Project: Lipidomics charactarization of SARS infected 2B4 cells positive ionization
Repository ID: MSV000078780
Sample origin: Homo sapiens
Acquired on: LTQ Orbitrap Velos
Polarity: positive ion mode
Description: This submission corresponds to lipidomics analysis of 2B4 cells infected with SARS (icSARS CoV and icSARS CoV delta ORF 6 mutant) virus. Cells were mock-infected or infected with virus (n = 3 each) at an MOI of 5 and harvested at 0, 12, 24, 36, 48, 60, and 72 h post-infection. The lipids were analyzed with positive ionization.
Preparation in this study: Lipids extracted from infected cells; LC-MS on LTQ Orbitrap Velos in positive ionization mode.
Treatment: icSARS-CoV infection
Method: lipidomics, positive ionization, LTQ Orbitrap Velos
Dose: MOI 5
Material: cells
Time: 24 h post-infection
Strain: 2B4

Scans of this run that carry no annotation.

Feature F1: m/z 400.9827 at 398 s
strong (>30%): 383.1698 385.9612
medium (5-30%): 195.0880 269.0406 300.1126 301.2142 341.1818 360.0066 365.1274 371.2318 382.4223 384.1009 392.0540 392.7516

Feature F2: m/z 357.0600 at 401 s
strong (>30%): 266.9774 267.9840 268.9976
medium (5-30%): 257.1565 286.0342 286.9985 339.1712 340.0934 341.0364

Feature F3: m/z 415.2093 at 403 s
strong (>30%): 119.0270
medium (5-30%): 126.9897 133.0099 277.0668 295.0874 397.1729
weak (<5%): 398.0339

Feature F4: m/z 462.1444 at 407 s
strong (>30%): 445.1087
medium (5-30%): 420.7755 427.1228 444.0720
weak (<5%): 367.8847

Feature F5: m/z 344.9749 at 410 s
strong (>30%): 327.1148
medium (5-30%): 251.0476 326.1138 328.1663 328.9871
weak (<5%): 288.3448 301.1584 309.1829

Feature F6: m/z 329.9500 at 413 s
strong (>30%): 288.8325 311.1714 312.1519 313.1510
medium (5-30%): 252.9971 254.0221 256.0977 284.2049 295.1718
weak (<5%): 163.0674 211.0658 269.2029 283.3478 286.1580

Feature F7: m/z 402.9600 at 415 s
strong (>30%): 385.1707 386.0782 387.9731
medium (5-30%): 289.0103 308.9084 343.1993 359.0305 361.9361 372.4279 373.3631 375.1503 384.1927 387.0804 393.6916

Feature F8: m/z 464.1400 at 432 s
strong (>30%): 446.1510 447.1509
medium (5-30%): 404.0504 422.8980 429.2466 455.1490
weak (<5%): 350.1683

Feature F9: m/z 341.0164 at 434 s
strong (>30%): 323.1923
medium (5-30%): 212.0877 270.1419 271.1830 281.1527 285.2545 295.1616 297.1682 305.1893 313.2123 322.1927 324.0677 324.9871 325.9972

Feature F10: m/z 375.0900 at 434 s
strong (>30%): 287.0051 287.1367 289.0027 339.2491 359.0635
medium (5-30%): 91.0575 108.0438 136.0387 251.1615 253.0598 254.0437 288.0055 357.2142 375.0854

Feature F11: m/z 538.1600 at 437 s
strong (>30%): 149.0443 281.0501 283.0467 299.0602 300.0610 301.0573 346.9716 417.0324 460.9484 478.9612 520.0221 521.9161 522.9136
medium (5-30%): 167.0543

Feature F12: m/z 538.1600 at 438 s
strong (>30%): 505.1053 520.1611 521.1166
medium (5-30%): 281.0426 282.9739 477.8792 496.8339 519.4680
